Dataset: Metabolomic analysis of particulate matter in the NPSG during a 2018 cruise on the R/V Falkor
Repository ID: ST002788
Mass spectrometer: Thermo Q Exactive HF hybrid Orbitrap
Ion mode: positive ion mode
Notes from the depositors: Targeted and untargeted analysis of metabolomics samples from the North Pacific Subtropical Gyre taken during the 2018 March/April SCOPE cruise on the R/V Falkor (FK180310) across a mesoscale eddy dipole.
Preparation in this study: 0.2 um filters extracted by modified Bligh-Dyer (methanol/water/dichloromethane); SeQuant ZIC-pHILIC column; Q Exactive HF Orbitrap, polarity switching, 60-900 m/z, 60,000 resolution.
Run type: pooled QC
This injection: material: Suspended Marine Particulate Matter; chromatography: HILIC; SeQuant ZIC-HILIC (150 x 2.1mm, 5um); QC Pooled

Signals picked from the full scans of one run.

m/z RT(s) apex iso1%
102.128 474 5.3e4 -
422.239 474 4.6e4 -
200.994 475 9.8e4 -
143.030 475 5.4e4 -
242.021 475 5.2e4 -
299.185 475 4.4e4 -
134.106 476 9.4e4 -
319.195 476 3.9e4 -
240.023 477 9.8e4 -
201.039 478 4.0e4 -
151.042 480 8.5e4 -
148.043 481 1.2e5 -
168.052 481 6.6e4 -
379.827 481 4.4e4 -
95.049 481 9.3e4 -
241.954 481 8.6e4 -
216.963 481 4.9e4 -
232.191 481 4.2e4 -
218.961 481 4.2e4 -
183.037 482 4.7e4 -
103.051 482 4.4e4 -
165.064 482 4.3e4 -
183.113 482 4.0e4 -
145.061 483 6.0e4 -
390.212 483 5.2e4 -
216.941 483 4.7e4 -
106.066 485 5.3e4 -
72.081 486 2.3e5 -
196.933 486 8.5e4 -
112.062 486 6.8e4 -
114.055 487 6.3e4 -
338.218 487 5.9e4 -
200.928 487 5.6e4 -
96.056 487 5.3e4 -
200.044 487 5.1e4 -
141.054 487 4.9e4 -
96.089 487 4.5e4 -
237.959 488 1.6e5 -
157.170 488 1.6e5 -
95.049 488 9.3e4 -
